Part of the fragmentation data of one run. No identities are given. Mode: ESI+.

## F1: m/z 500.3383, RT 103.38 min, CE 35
159.087 (I=0.109)
183.033 (I=0.066)
211.219 (I=0.099)
229.139 (I=0.880)
285.173 (I=0.301)
305.275 (I=0.415)
422.298 (I=0.306)
423.284 (I=0.486)
437.217 (I=0.217)
454.757 (I=0.341)
455.397 (I=1.000)
457.455 (I=0.073)
481.455 (I=0.134)
482.441 (I=0.209)

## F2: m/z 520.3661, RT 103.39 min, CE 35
267.753 (I=0.115)
377.317 (I=0.222)
393.657 (I=0.181)
426.703 (I=0.224)
431.181 (I=0.280)
432.770 (I=0.162)
461.557 (I=0.521)
463.443 (I=0.151)
475.037 (I=0.117)
491.381 (I=0.188)
492.411 (I=0.136)
501.526 (I=1.000)
502.456 (I=0.577)
505.311 (I=0.140)

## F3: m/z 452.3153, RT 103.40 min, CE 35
239.106 (I=0.127)
389.378 (I=0.064)
406.838 (I=0.120)
407.441 (I=1.000)
433.386 (I=0.095)
435.073 (I=0.181)

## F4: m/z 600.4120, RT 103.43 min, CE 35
221.109 (I=0.093)
365.255 (I=0.070)
387.386 (I=0.080)
391.329 (I=0.124)
419.478 (I=0.110)
507.379 (I=0.421)
541.197 (I=0.093)
543.326 (I=0.087)
554.443 (I=0.067)
563.601 (I=0.076)
567.460 (I=0.072)
581.524 (I=1.000)
582.532 (I=0.208)
583.578 (I=0.076)

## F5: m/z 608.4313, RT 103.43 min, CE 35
339.292 (I=0.163)
393.298 (I=0.105)
411.218 (I=0.689)
412.319 (I=0.423)
436.202 (I=0.117)
477.311 (I=0.138)
496.460 (I=0.180)
547.630 (I=0.299)
549.370 (I=0.324)
551.605 (I=0.394)
552.397 (I=0.279)
579.674 (I=0.134)
589.478 (I=1.000)
590.476 (I=0.363)

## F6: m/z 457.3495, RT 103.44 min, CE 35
229.094 (I=0.055)
261.116 (I=1.000)
262.134 (I=0.166)
286.253 (I=0.048)
369.269 (I=0.080)
393.306 (I=0.102)
399.362 (I=0.042)
407.235 (I=0.072)
411.240 (I=0.079)
413.490 (I=0.056)
424.323 (I=0.284)
425.165 (I=0.168)
438.400 (I=0.084)
439.362 (I=0.234)

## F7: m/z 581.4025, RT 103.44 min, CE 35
435.490 (I=0.330)
447.126 (I=0.434)
467.503 (I=0.448)
474.570 (I=0.512)
481.759 (I=0.435)
493.584 (I=0.319)
520.545 (I=0.417)
521.455 (I=0.459)
535.498 (I=0.751)
549.603 (I=0.661)
553.529 (I=0.430)
562.574 (I=0.756)
563.559 (I=1.000)
564.359 (I=0.313)

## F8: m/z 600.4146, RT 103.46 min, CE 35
209.196 (I=0.088)
263.143 (I=0.061)
364.364 (I=0.061)
377.284 (I=0.101)
391.253 (I=0.050)
431.330 (I=0.054)
451.439 (I=0.049)
507.456 (I=0.578)
525.459 (I=0.056)
541.511 (I=0.053)
555.627 (I=0.056)
563.467 (I=0.089)
581.541 (I=1.000)
582.524 (I=0.230)

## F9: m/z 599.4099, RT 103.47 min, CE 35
209.149 (I=0.081)
221.157 (I=0.094)
371.158 (I=0.170)
377.397 (I=0.110)
391.259 (I=0.121)
427.323 (I=0.083)
507.480 (I=0.593)
531.508 (I=0.080)
539.268 (I=0.117)
541.571 (I=0.088)
563.405 (I=0.141)
567.486 (I=0.094)
580.774 (I=0.322)
581.551 (I=1.000)

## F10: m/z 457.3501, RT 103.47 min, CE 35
230.254 (I=0.112)
261.240 (I=1.000)
285.061 (I=0.059)
286.204 (I=0.071)
311.380 (I=0.064)
325.130 (I=0.075)
327.210 (I=0.086)
383.008 (I=0.079)
393.296 (I=0.095)
411.356 (I=0.110)
424.278 (I=0.246)
425.350 (I=0.166)
438.326 (I=0.164)
439.292 (I=0.283)

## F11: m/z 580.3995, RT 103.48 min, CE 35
447.397 (I=0.311)
451.402 (I=0.249)
517.361 (I=0.345)
519.419 (I=0.250)
520.441 (I=0.254)
521.471 (I=0.437)
523.507 (I=0.352)
535.373 (I=0.524)
537.119 (I=0.239)
549.097 (I=0.306)
549.827 (I=0.333)
551.585 (I=0.247)
562.613 (I=0.697)
563.504 (I=1.000)

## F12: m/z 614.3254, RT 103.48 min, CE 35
483.423 (I=0.061)
509.404 (I=0.060)
519.480 (I=0.071)
535.430 (I=0.198)
536.525 (I=0.104)
553.525 (I=0.092)
554.515 (I=0.107)
555.435 (I=0.109)
567.591 (I=0.118)
568.435 (I=0.080)
581.500 (I=0.120)
582.445 (I=0.079)
595.401 (I=1.000)
596.382 (I=0.342)

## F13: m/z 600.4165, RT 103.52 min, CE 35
221.137 (I=0.209)
247.235 (I=0.079)
325.391 (I=0.084)
352.399 (I=0.174)
365.387 (I=0.074)
377.350 (I=0.077)
391.435 (I=0.077)
441.455 (I=0.115)
507.426 (I=1.000)
508.412 (I=0.320)
520.410 (I=0.182)
563.501 (I=0.069)
581.519 (I=0.581)
582.546 (I=0.240)

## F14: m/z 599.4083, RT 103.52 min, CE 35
209.184 (I=0.046)
221.180 (I=0.152)
237.288 (I=0.047)
281.223 (I=0.053)
299.304 (I=0.053)
365.392 (I=0.057)
377.302 (I=0.078)
391.449 (I=0.058)
441.428 (I=0.096)
489.437 (I=0.067)
507.453 (I=1.000)
563.501 (I=0.126)
580.439 (I=0.051)
581.521 (I=0.630)

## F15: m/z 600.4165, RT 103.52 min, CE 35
221.192 (I=0.212)
222.099 (I=0.099)
237.123 (I=0.134)
325.259 (I=0.095)
352.306 (I=0.539)
374.376 (I=0.081)
377.374 (I=0.091)
507.558 (I=0.271)
508.491 (I=0.977)
520.519 (I=0.463)
543.520 (I=0.125)
564.565 (I=0.169)
582.538 (I=1.000)
583.583 (I=0.312)

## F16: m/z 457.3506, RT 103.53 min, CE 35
229.028 (I=0.158)
261.149 (I=1.000)
285.215 (I=0.084)
327.167 (I=0.157)
383.292 (I=0.095)
393.411 (I=0.115)
407.350 (I=0.128)
411.311 (I=0.168)
423.173 (I=0.084)
424.389 (I=0.472)
425.330 (I=0.213)
438.392 (I=0.135)
439.436 (I=0.516)
440.453 (I=0.081)

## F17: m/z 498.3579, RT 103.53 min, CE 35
192.958 (I=0.294)
271.190 (I=0.265)
283.153 (I=0.239)
350.806 (I=0.286)
410.490 (I=0.442)
421.363 (I=0.996)
423.954 (I=0.246)
440.442 (I=0.338)
441.259 (I=0.625)
451.502 (I=0.940)
452.371 (I=1.000)
456.905 (I=0.258)
470.985 (I=0.403)
490.675 (I=0.330)

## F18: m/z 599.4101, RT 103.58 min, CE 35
207.115 (I=0.043)
209.217 (I=0.052)
221.173 (I=0.165)
281.334 (I=0.058)
299.283 (I=0.054)
359.389 (I=0.037)
377.409 (I=0.065)
391.339 (I=0.071)
441.383 (I=0.067)
493.582 (I=0.047)
507.514 (I=1.000)
563.495 (I=0.082)
580.522 (I=0.039)
581.487 (I=0.547)

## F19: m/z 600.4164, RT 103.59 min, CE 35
221.110 (I=0.248)
237.238 (I=0.145)
286.279 (I=0.140)
287.296 (I=0.111)
325.323 (I=0.181)
352.306 (I=0.485)
353.374 (I=0.115)
507.747 (I=0.270)
508.502 (I=0.809)
509.607 (I=0.150)
520.439 (I=0.529)
564.487 (I=0.109)
582.504 (I=1.000)
583.516 (I=0.326)

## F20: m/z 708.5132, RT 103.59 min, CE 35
365.390 (I=0.377)
457.496 (I=0.415)
501.605 (I=0.261)
525.623 (I=1.000)
647.674 (I=0.674)
649.419 (I=0.898)
659.289 (I=0.282)
663.451 (I=0.381)
665.727 (I=0.273)
672.703 (I=0.334)
680.647 (I=0.714)
689.876 (I=0.616)
690.626 (I=0.499)
691.656 (I=0.772)

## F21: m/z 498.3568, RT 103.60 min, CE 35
231.070 (I=0.266)
276.060 (I=0.398)
287.354 (I=0.252)
371.446 (I=0.550)
411.175 (I=0.286)
438.288 (I=0.269)
440.399 (I=0.598)
441.748 (I=0.291)
442.479 (I=0.272)
451.399 (I=1.000)
452.501 (I=0.410)
470.440 (I=0.423)
471.447 (I=0.564)
480.522 (I=0.744)

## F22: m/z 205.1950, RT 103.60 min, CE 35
81.065 (I=0.032)
95.061 (I=0.187)
107.051 (I=0.054)
108.984 (I=0.241)
121.081 (I=0.141)
123.024 (I=0.112)
135.105 (I=0.357)
149.053 (I=1.000)
163.136 (I=0.109)

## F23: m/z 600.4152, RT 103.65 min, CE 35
221.239 (I=0.152)
237.206 (I=0.109)
299.272 (I=0.101)
352.372 (I=0.292)
391.404 (I=0.067)
392.429 (I=0.065)
442.473 (I=0.065)
507.405 (I=0.176)
508.523 (I=0.884)
520.525 (I=0.201)
543.609 (I=0.099)
564.421 (I=0.096)
582.514 (I=1.000)
583.568 (I=0.303)

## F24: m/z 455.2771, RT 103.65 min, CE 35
159.093 (I=0.041)
201.119 (I=0.039)
211.188 (I=0.044)
227.142 (I=0.048)
229.174 (I=0.350)
253.197 (I=0.050)
257.164 (I=0.060)
285.217 (I=0.263)
381.263 (I=0.111)
395.260 (I=0.037)
409.441 (I=0.043)
423.334 (I=1.000)
437.432 (I=0.186)

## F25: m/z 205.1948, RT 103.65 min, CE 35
80.976 (I=0.037)
95.016 (I=0.169)
107.065 (I=0.046)
109.110 (I=0.209)
121.123 (I=0.148)
123.109 (I=0.090)
135.038 (I=0.347)
149.054 (I=1.000)
163.071 (I=0.093)

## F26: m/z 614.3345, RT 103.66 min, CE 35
519.362 (I=0.031)
535.380 (I=0.229)
536.493 (I=0.101)
553.404 (I=0.035)
563.353 (I=0.101)
564.378 (I=0.043)
567.508 (I=0.068)
581.430 (I=0.100)
582.418 (I=0.037)
595.372 (I=1.000)
596.385 (I=0.345)

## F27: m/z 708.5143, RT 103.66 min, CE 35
247.165 (I=0.269)
321.390 (I=0.310)
496.072 (I=0.343)
508.236 (I=0.371)
540.405 (I=0.284)
565.604 (I=0.301)
588.217 (I=0.334)
593.615 (I=0.459)
636.624 (I=0.327)
649.479 (I=0.647)
650.410 (I=0.351)
663.607 (I=0.715)
690.605 (I=1.000)
691.630 (I=0.415)

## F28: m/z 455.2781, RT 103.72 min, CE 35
159.116 (I=0.038)
201.215 (I=0.043)
211.167 (I=0.079)
227.210 (I=0.060)
229.107 (I=0.472)
253.146 (I=0.066)
257.177 (I=0.097)
285.139 (I=0.368)
323.135 (I=0.051)
381.294 (I=0.089)
395.285 (I=0.035)
409.156 (I=0.065)
423.299 (I=1.000)
437.364 (I=0.243)

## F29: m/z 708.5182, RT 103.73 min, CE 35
327.374 (I=0.327)
451.392 (I=0.374)
549.691 (I=0.446)
556.621 (I=0.319)
562.344 (I=0.459)
565.583 (I=0.358)
580.584 (I=0.603)
643.897 (I=0.460)
646.775 (I=0.682)
649.653 (I=0.367)
664.946 (I=0.355)
672.978 (I=0.432)
689.497 (I=0.937)
690.623 (I=1.000)

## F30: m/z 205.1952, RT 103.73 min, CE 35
80.972 (I=0.032)
94.981 (I=0.170)
107.069 (I=0.055)
109.014 (I=0.204)
121.145 (I=0.138)
123.054 (I=0.091)
135.109 (I=0.345)
149.054 (I=1.000)
163.161 (I=0.101)

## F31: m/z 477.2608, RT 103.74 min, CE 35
221.187 (I=0.143)
251.154 (I=0.567)
279.173 (I=0.783)
325.254 (I=0.637)
345.232 (I=0.148)
401.456 (I=0.190)
417.323 (I=0.335)
419.371 (I=0.326)
431.403 (I=0.232)
433.326 (I=0.439)
445.339 (I=0.859)
449.387 (I=0.621)
458.733 (I=0.227)
459.423 (I=1.000)

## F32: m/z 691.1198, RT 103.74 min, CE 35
537.490 (I=0.271)
541.355 (I=0.217)
614.729 (I=0.236)
615.827 (I=0.281)
630.902 (I=0.363)
632.230 (I=0.405)
633.730 (I=0.998)
645.136 (I=0.308)
645.830 (I=0.297)
647.467 (I=0.402)
663.370 (I=0.255)
672.277 (I=0.353)
672.942 (I=0.784)
673.619 (I=1.000)

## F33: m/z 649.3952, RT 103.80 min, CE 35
319.292 (I=0.074)
389.309 (I=0.080)
405.406 (I=0.074)
407.327 (I=1.000)
467.421 (I=0.080)
501.420 (I=0.118)
535.525 (I=0.081)
553.588 (I=0.233)
561.663 (I=0.059)
579.534 (I=0.126)
588.603 (I=0.054)
616.630 (I=0.057)
630.521 (I=0.131)
631.487 (I=0.230)

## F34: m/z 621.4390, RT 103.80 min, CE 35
295.294 (I=0.133)
410.361 (I=0.309)
411.458 (I=1.000)
558.586 (I=0.051)
559.522 (I=0.067)
560.526 (I=0.058)
561.584 (I=0.117)
562.474 (I=0.060)
563.601 (I=0.058)
575.478 (I=0.084)
588.460 (I=0.091)
589.591 (I=0.272)
602.614 (I=0.256)
603.513 (I=0.199)

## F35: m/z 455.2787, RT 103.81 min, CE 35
209.163 (I=0.040)
211.089 (I=0.060)
229.135 (I=0.250)
253.193 (I=0.050)
257.259 (I=0.056)
285.172 (I=0.231)
287.276 (I=0.044)
381.211 (I=0.130)
395.312 (I=0.055)
397.249 (I=0.054)
409.196 (I=0.092)
423.278 (I=1.000)
436.504 (I=0.098)
437.445 (I=0.225)

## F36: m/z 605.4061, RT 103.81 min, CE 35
293.349 (I=0.107)
393.143 (I=0.115)
448.443 (I=0.105)
450.893 (I=0.106)
489.024 (I=0.129)
516.691 (I=0.119)
517.506 (I=0.194)
543.646 (I=0.290)
545.215 (I=0.434)
546.657 (I=0.535)
547.750 (I=0.207)
549.613 (I=0.167)
586.612 (I=0.994)
587.620 (I=1.000)

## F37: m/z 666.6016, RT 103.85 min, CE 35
290.301 (I=0.128)
321.347 (I=0.203)
403.666 (I=0.171)
491.745 (I=0.215)
497.109 (I=0.470)
554.584 (I=0.252)
606.812 (I=0.160)
607.510 (I=0.145)
610.566 (I=0.355)
622.518 (I=0.124)
637.562 (I=0.188)
639.699 (I=0.509)
648.619 (I=1.000)
649.630 (I=0.217)

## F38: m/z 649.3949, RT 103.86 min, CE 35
319.211 (I=0.079)
323.402 (I=0.058)
406.345 (I=0.072)
407.403 (I=1.000)
419.358 (I=0.085)
431.446 (I=0.058)
449.387 (I=0.069)
467.389 (I=0.135)
501.457 (I=0.097)
553.609 (I=0.371)
579.532 (I=0.131)
593.448 (I=0.058)
630.536 (I=0.159)
631.569 (I=0.240)

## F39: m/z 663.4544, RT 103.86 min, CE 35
495.381 (I=0.053)
498.026 (I=0.060)
550.856 (I=0.042)
551.461 (I=0.427)
603.346 (I=0.039)
605.560 (I=0.040)
607.373 (I=1.000)
644.634 (I=0.054)
645.514 (I=0.091)

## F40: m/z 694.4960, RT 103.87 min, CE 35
423.273 (I=0.281)
432.222 (I=0.266)
505.283 (I=0.619)
545.309 (I=0.308)
549.484 (I=0.509)
550.716 (I=0.331)
568.557 (I=0.308)
583.499 (I=0.266)
631.751 (I=0.341)
633.566 (I=0.400)
635.561 (I=0.323)
666.601 (I=0.277)
675.623 (I=0.718)
676.690 (I=1.000)

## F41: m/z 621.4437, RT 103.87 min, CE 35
295.349 (I=0.104)
349.349 (I=0.080)
393.401 (I=0.085)
410.349 (I=0.237)
411.297 (I=1.000)
559.668 (I=0.071)
560.613 (I=0.065)
561.504 (I=0.088)
562.502 (I=0.110)
563.619 (I=0.112)
588.588 (I=0.108)
589.531 (I=0.256)
602.556 (I=0.248)
603.529 (I=0.365)

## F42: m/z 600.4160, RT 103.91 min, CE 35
221.095 (I=0.173)
233.240 (I=0.059)
237.280 (I=0.060)
281.261 (I=0.060)
299.282 (I=0.076)
352.254 (I=0.090)
377.372 (I=0.073)
391.335 (I=0.097)
441.489 (I=0.109)
507.435 (I=1.000)
508.509 (I=0.290)
563.531 (I=0.085)
581.539 (I=0.562)
582.543 (I=0.219)

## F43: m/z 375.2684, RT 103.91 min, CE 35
130.968 (I=0.211)
143.157 (I=0.251)
159.046 (I=0.313)
171.014 (I=0.386)
185.085 (I=0.363)
187.159 (I=0.229)
195.156 (I=0.315)
213.126 (I=1.000)
235.152 (I=0.188)
290.249 (I=0.298)
291.277 (I=0.651)
305.353 (I=0.257)
319.290 (I=0.294)
357.346 (I=0.601)

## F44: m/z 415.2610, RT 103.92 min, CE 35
209.131 (I=0.177)
217.971 (I=0.133)
223.162 (I=0.138)
253.214 (I=0.137)
255.292 (I=0.222)
261.141 (I=1.000)
267.206 (I=0.157)
283.111 (I=0.200)
331.140 (I=0.139)
351.206 (I=0.170)
365.350 (I=0.150)
383.194 (I=0.239)
396.483 (I=0.470)
397.308 (I=0.948)

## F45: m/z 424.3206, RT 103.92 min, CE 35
375.374 (I=1.000)
405.728 (I=0.035)
406.385 (I=0.073)

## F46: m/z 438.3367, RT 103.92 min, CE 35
375.368 (I=1.000)
393.358 (I=0.037)
419.777 (I=0.037)
420.407 (I=0.080)

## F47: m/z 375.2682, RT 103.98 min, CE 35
143.099 (I=0.204)
159.014 (I=0.215)
171.017 (I=0.312)
185.166 (I=0.306)
187.164 (I=0.299)
195.155 (I=0.320)
213.125 (I=1.000)
290.239 (I=0.236)
291.232 (I=0.650)
295.297 (I=0.263)
305.243 (I=0.194)
319.298 (I=0.240)
347.353 (I=0.364)
357.371 (I=0.646)

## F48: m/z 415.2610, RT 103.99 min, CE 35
163.163 (I=0.068)
195.143 (I=0.061)
247.947 (I=0.121)
261.149 (I=0.867)
327.142 (I=0.171)
338.178 (I=0.070)
341.012 (I=0.075)
344.361 (I=0.089)
351.123 (I=0.056)
369.201 (I=0.104)
378.827 (I=0.103)
383.215 (I=0.080)
388.854 (I=0.078)
397.403 (I=1.000)

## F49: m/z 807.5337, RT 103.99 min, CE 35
415.197 (I=0.365)
561.064 (I=0.489)
610.882 (I=0.391)
665.733 (I=0.459)
675.683 (I=0.442)
691.643 (I=0.427)
698.683 (I=0.733)
705.534 (I=0.554)
743.765 (I=0.455)
749.726 (I=0.607)
763.628 (I=1.000)
772.112 (I=0.768)
788.965 (I=0.394)
789.724 (I=0.995)

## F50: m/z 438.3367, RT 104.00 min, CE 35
375.373 (I=1.000)
393.448 (I=0.034)
420.318 (I=0.089)

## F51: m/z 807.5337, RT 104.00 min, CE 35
415.365 (I=0.357)
463.481 (I=0.258)
464.364 (I=0.169)
507.799 (I=0.295)
562.784 (I=0.234)
569.745 (I=0.259)
613.457 (I=1.000)
705.706 (I=0.227)
706.486 (I=0.205)
744.973 (I=0.312)
747.603 (I=0.200)
749.699 (I=0.205)
776.617 (I=0.196)
790.800 (I=0.513)

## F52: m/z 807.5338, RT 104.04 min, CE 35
515.101 (I=0.420)
525.671 (I=0.325)
553.199 (I=0.258)
557.548 (I=0.343)
574.471 (I=0.251)
624.932 (I=0.224)
661.731 (I=0.212)
673.918 (I=0.229)
705.670 (I=0.239)
707.950 (I=0.197)
750.656 (I=0.285)
763.573 (I=0.185)
789.011 (I=0.620)
789.749 (I=1.000)

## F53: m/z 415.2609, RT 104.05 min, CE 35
223.105 (I=0.087)
247.117 (I=0.052)
255.148 (I=0.062)
261.165 (I=1.000)
327.139 (I=0.057)
334.275 (I=0.051)
340.961 (I=0.192)
357.303 (I=0.072)
359.286 (I=0.166)
365.274 (I=0.087)
375.293 (I=0.079)
380.257 (I=0.061)
386.423 (I=0.182)
397.321 (I=0.869)

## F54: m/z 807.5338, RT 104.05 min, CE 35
287.317 (I=0.242)
375.110 (I=0.243)
421.240 (I=0.243)
463.497 (I=0.392)
473.421 (I=0.312)
591.806 (I=0.318)
613.625 (I=1.000)
678.488 (I=0.341)
706.618 (I=0.230)
720.173 (I=0.416)
748.734 (I=0.409)
763.479 (I=0.516)
789.740 (I=0.334)
790.849 (I=0.483)

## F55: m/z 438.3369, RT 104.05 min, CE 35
375.340 (I=1.000)
420.363 (I=0.094)

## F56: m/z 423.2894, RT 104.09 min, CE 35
279.238 (I=0.036)
297.296 (I=0.049)
311.293 (I=0.037)
335.192 (I=0.033)
363.402 (I=0.560)
373.323 (I=0.076)
391.357 (I=1.000)
395.452 (I=0.121)
405.369 (I=0.099)

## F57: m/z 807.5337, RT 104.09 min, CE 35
585.402 (I=0.268)
605.365 (I=0.360)
629.557 (I=0.442)
636.613 (I=0.274)
647.445 (I=0.239)
673.750 (I=0.241)
677.716 (I=0.238)
707.508 (I=0.432)
717.557 (I=0.318)
723.491 (I=0.360)
731.628 (I=0.368)
749.810 (I=0.249)
789.360 (I=1.000)
790.013 (I=0.297)

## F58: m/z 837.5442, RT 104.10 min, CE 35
445.493 (I=0.357)
511.428 (I=0.293)
646.415 (I=0.334)
725.370 (I=0.380)
752.893 (I=0.407)
761.369 (I=0.590)
775.941 (I=0.297)
777.571 (I=0.580)
778.880 (I=0.307)
791.833 (I=1.000)
792.990 (I=0.400)
793.830 (I=0.507)
818.788 (I=0.360)
819.670 (I=0.971)

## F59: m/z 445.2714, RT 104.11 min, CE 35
413.361 (I=1.000)
415.408 (I=0.227)

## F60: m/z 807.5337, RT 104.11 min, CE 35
347.139 (I=0.201)
422.356 (I=0.211)
463.248 (I=0.351)
516.182 (I=0.258)
539.746 (I=0.203)
550.385 (I=0.167)
582.397 (I=0.235)
601.606 (I=0.214)
613.431 (I=1.000)
701.503 (I=0.226)
705.660 (I=0.194)
733.195 (I=0.281)
763.467 (I=0.238)
790.730 (I=0.671)

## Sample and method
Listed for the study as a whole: Petroselinum crispum, blank sample
Instrument: LTQ-FT (Thermo Fisher Scientific)
Sample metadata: cultivar: Paramount; organism: Petroselinum crispum; treatment: cultivation shelf grown, 15N labeled; tissue: root
Project: LC-MS analysis of parsley
